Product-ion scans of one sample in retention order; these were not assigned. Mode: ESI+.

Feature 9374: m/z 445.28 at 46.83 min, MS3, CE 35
227.0719 9
245.2334 14
271.2785 28
297.9864 8
299.0891 24
326.1454 100
329.2332 29
374.3337 95
427.4996 12
428.2681 59

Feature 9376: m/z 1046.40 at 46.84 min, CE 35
472.5273 22
624.3875 23
703.0032 22
899.5714 29
977.4706 37
1000.1743 36
1005.3323 63
1013.7748 31
1019.6398 70
1033.7793 100

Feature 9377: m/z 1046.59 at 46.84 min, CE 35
441.1122 17
540.6029 18
682.5675 86
708.6828 25
795.3784 28
850.3877 16
899.5001 100
975.1735 37
975.8861 75
1028.6589 26

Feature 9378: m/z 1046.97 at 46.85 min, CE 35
730.8951 10
742.5586 14
898.7522 16
942.7108 34
991.8560 22
1000.3154 71
1002.6095 9
1020.0122 77
1023.0072 100
1024.1541 11

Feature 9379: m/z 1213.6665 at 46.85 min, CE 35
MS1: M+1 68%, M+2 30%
577.4774 10
594.3425 83
609.4691 12
821.5923 8
838.4359 82
983.9865 8
984.6055 100
1001.5947 50
1195.5576 12
1196.5535 47

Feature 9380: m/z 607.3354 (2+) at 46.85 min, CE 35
230.1249 6
331.3088 4
376.2934 3
592.3819 10
594.4949 100
620.3829 59
838.4954 17
984.5495 52

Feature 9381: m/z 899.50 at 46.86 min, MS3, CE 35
618.8798 91
753.5303 59
872.0917 100

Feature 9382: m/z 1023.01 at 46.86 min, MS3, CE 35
625.3372 53
730.4136 100
751.8181 93
1007.7972 87

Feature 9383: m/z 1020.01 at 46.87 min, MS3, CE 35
731.9704 11
733.1066 38
820.2888 13
872.5869 100
918.6002 55
942.6924 20
944.5316 40
977.8307 10
983.1450 30
988.0621 16

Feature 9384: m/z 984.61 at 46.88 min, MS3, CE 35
478.3292 29
577.4568 38
620.2286 20
722.4769 21
740.4855 92
772.5258 18
821.5331 17
885.5073 15
956.6218 100
966.6416 49

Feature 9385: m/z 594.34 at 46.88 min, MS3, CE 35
230.0039 7
251.9922 10
337.1652 58
365.2473 100
440.2417 4
462.3719 13
576.6083 6
577.4670 84

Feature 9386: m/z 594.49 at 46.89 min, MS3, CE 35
183.0070 5
230.1749 11
252.0669 5
337.2878 66
365.2801 100
440.3118 7
462.4911 6
577.3064 93

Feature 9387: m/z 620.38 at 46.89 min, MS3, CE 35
331.0704 6
358.2256 11
408.2188 9
457.2883 29
478.3356 9
507.2730 6
521.2222 8
575.4477 13
592.3456 100
602.3934 10

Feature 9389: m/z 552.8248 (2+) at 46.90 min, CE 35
288.2653 8
401.4905 4
473.3315 6
478.5657 12
487.3311 100
543.8842 5
704.3847 4
771.5877 4
817.4756 12
973.5878 9

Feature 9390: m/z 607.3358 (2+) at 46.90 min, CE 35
230.1144 9
376.1438 3
592.3702 8
594.3671 100
620.3557 66
717.3487 3
838.4783 18
984.5113 53

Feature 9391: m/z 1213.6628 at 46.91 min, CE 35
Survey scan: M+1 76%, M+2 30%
577.4357 10
594.4260 67
609.3676 11
740.4194 7
821.3972 8
838.4399 74
984.5129 100
1001.5691 48
1195.6951 14
1196.6707 38

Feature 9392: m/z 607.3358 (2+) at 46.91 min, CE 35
230.1401 7
376.1935 5
592.2672 9
594.3655 100
595.4299 10
620.3110 63
621.3886 9
838.4426 19
984.4949 48
985.5496 10

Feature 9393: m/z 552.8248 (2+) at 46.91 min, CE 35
288.2574 8
473.6417 6
478.6404 9
487.4823 100
544.0333 6
704.3856 4
771.6384 4
817.3959 11
818.3995 4
973.5423 8

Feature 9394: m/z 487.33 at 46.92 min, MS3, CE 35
414.0224 16
416.8005 3
421.8495 7
430.8220 20
431.9305 4
464.7182 11
469.7861 11
473.3482 51
478.4097 100

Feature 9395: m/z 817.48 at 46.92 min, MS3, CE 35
463.1927 17
558.2014 60
560.4387 15
576.2787 18
671.2955 65
686.3243 29
772.4990 31
789.5485 50
799.5884 100
800.4597 93

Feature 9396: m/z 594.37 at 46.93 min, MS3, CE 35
182.9883 4
230.1708 8
252.0594 5
337.2480 60
365.1974 100
440.3050 8
462.3882 7
577.4061 85

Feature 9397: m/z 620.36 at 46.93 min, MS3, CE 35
245.1550 5
358.2092 9
408.2943 7
457.2803 32
478.2484 11
507.3007 10
521.2922 15
575.2840 14
592.3663 100
602.4156 14

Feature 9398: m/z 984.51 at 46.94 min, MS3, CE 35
478.3135 13
577.4783 35
722.4500 19
740.4139 68
772.5186 11
821.5414 16
842.4254 11
885.5251 15
956.5012 100
966.5977 20

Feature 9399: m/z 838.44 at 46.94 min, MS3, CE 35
337.0688 5
365.0740 9
577.4058 12
594.3776 100
609.3082 14
821.4232 27

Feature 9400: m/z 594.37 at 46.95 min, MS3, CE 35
183.1193 7
230.0473 4
252.0375 7
337.3109 62
365.3029 100
440.3643 6
462.4823 7
576.7623 13
577.4700 99

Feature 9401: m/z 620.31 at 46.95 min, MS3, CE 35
245.1129 6
278.2029 4
358.1813 11
457.2907 33
478.2972 7
507.3270 11
521.3725 11
575.3218 9
592.3419 100
602.2462 17

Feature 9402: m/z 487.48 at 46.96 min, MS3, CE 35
240.1434 3
243.1893 3
414.2240 9
422.6310 8
430.9501 18
464.7178 7
469.9474 12
473.4963 44
478.5771 100
479.5186 5

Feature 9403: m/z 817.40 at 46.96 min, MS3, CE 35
529.4831 11
530.3565 9
558.2089 51
644.6893 9
671.2407 35
706.5449 8
782.4589 13
789.4543 26
799.4315 57
800.4647 100

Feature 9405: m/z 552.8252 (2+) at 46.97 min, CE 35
288.2498 8
473.3854 7
478.5988 13
487.2984 100
543.9169 7
704.4365 5
771.5862 4
800.4770 4
817.3975 17
973.6211 10

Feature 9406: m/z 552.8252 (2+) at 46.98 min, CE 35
288.2584 7
473.3348 3
478.6313 10
487.4536 100
544.0772 6
771.5292 3
817.3943 11
818.5040 4
973.5776 6
974.7184 3

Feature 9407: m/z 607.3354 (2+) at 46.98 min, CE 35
230.0828 9
331.1642 3
376.1769 5
592.2902 7
594.4536 100
620.2560 63
838.4978 19
984.0386 5
984.6398 42

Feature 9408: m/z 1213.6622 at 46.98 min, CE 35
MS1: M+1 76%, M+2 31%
577.4078 12
594.4459 77
609.4161 8
821.4608 8
838.4165 72
984.4764 100
1001.5907 52
1081.6367 9
1195.5498 12
1196.4888 42

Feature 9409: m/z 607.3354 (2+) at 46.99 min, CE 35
230.1295 8
592.3303 6
594.3599 100
595.3450 11
620.2965 51
621.3959 9
838.4553 15
839.5745 4
984.5117 45
985.6162 11

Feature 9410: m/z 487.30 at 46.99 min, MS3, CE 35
243.0857 4
414.1693 11
421.6914 8
423.0295 8
430.7290 24
464.2836 4
464.9449 5
469.7820 7
473.3428 37
478.4699 100

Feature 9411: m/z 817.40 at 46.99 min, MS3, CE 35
402.0922 12
558.2344 33
559.9480 11
671.3369 70
704.3959 12
772.4018 19
782.4536 17
789.3510 29
799.3895 38
800.4172 100

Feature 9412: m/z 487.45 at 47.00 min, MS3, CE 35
242.9672 4
414.1254 9
422.9598 11
430.8540 17
464.1981 5
464.8192 9
469.6450 8
473.3699 40
474.0382 9
478.5477 100

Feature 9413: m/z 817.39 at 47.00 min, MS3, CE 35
557.5502 12
558.2806 61
576.6084 11
671.3282 68
686.2736 19
772.2308 30
782.1840 23
789.4091 34
799.7368 100
800.5049 59

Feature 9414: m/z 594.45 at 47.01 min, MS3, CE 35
230.2010 7
252.0420 4
337.2952 61
365.3251 100
434.2591 3
440.2360 7
462.3680 12
576.4459 3
577.4338 96

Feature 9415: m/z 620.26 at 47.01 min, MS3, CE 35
358.0594 13
380.2009 6
429.1714 12
457.2658 20
478.1366 6
507.1271 11
521.2592 12
575.3517 15
592.3421 100
602.4006 12

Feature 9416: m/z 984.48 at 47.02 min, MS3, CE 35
478.3995 18
577.4005 49
722.3519 43
740.5092 91
772.4130 20
821.5204 20
871.4993 17
939.5436 31
956.6125 100
966.5798 29

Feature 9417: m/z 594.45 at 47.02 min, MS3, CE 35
230.0816 14
250.1871 4
337.3213 78
365.2336 100
440.3795 9
462.4048 5
480.3216 8
497.5783 5
577.3098 92

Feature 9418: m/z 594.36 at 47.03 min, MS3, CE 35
183.1045 9
230.1808 11
252.0259 6
337.2745 63
365.1890 91
440.2075 7
462.3034 11
576.6522 10
577.4672 100

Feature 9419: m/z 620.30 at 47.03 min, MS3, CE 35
357.9295 9
408.2823 5
429.4908 4
457.2592 37
478.3476 14
507.2086 14
521.1435 14
575.3403 8
592.3262 100
602.3951 10

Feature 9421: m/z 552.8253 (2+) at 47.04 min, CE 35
288.2480 8
401.3962 5
473.4567 6
478.6238 10
487.3432 100
543.8342 4
704.5503 4
771.5683 4
817.3757 15
973.6733 10

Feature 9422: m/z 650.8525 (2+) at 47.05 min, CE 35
555.1206 51
608.4488 19
622.3423 46
623.4911 63
632.6364 100
637.2898 31
707.3374 46
838.3141 28
1036.4084 58
1049.9880 43

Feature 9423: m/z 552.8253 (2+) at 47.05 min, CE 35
288.2729 7
473.3092 5
478.3586 4
479.0439 7
487.4801 100
543.9204 7
817.4036 10
818.4477 5
973.5792 6
974.5761 4

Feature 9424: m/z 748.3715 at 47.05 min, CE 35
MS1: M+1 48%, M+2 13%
415.2856 100
468.2914 3
508.3118 5
516.2476 5
526.2368 12
544.3520 45
546.3122 27
712.3315 8
730.2968 18

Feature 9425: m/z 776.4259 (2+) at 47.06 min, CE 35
731.8275 46
758.5934 43
896.3340 31
926.7253 78
927.6922 35
962.0374 37
976.4222 41
1034.0769 34
1034.8120 37
1098.6865 100

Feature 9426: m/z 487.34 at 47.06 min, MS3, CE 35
243.1189 5
414.2062 7
416.8356 3
422.0352 6
430.8370 10
464.5956 7
469.8084 5
473.3687 42
478.4334 100

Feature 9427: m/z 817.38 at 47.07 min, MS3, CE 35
530.0678 21
558.2150 60
671.2106 52
686.4329 26
688.6245 20
772.1553 32
782.6302 17
789.5441 32
799.5305 76
800.3810 100

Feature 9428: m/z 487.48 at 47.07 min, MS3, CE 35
414.2434 8
421.8256 7
422.6586 4
423.2668 3
430.8665 17
464.6493 7
469.7949 9
473.4817 29
478.5365 100

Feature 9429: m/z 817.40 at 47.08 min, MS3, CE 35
532.5098 16
558.1672 71
671.4935 58
686.1700 48
689.3629 17
704.5499 22
772.4664 18
782.2808 19
799.4482 100
800.3737 67

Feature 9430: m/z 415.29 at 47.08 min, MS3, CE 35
183.1612 24
188.0415 6
205.0784 14
211.0512 100
318.2865 10
397.2683 4

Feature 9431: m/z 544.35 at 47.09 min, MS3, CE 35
294.2000 4
312.2165 8
315.8437 3
342.3539 5
468.5210 9
482.2236 11
500.3163 13
508.1805 19
516.3104 13
526.2328 100

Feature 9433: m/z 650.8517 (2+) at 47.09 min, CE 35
230.1568 8
300.0751 6
435.2336 4
463.2561 34
594.4474 85
707.3356 100
741.4439 5
838.4860 99
1001.5364 12
1071.6147 75

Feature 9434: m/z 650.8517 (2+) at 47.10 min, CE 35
230.1265 10
463.1417 33
594.4020 78
707.3721 90
708.3298 16
838.4805 100
839.4396 16
1001.5564 16
1071.5376 67
1072.6260 13

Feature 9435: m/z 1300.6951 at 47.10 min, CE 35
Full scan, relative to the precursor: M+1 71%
577.3320 11
594.4504 67
609.4885 9
821.5452 9
838.5639 62
1001.4786 44
1071.5890 100
1100.6105 9
1282.9426 13
1283.6133 38

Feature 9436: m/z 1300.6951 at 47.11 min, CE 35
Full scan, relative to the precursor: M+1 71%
594.3909 85
595.4470 15
838.4515 69
839.4283 21
1001.5588 51
1002.6228 16
1071.5610 100
1072.5863 43
1283.6548 39
1284.5581 23

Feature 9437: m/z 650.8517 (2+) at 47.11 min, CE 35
463.1339 45
464.2443 15
594.3677 92
595.4479 45
707.3422 98
708.3736 59
838.4916 100
839.4625 72
1071.5410 62
1072.5966 64

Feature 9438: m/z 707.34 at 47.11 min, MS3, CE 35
445.1902 10
542.1768 6
544.3184 15
560.1620 12
576.4594 6
608.4277 8
661.2128 14
662.5269 6
679.3436 43
689.2700 100

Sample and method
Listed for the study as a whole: food metagenome, blank sample
Instrument: LTQ-FT (Thermo Fisher Scientific)
This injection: organism: food metagenome; food: Cheeses (processed)
Study: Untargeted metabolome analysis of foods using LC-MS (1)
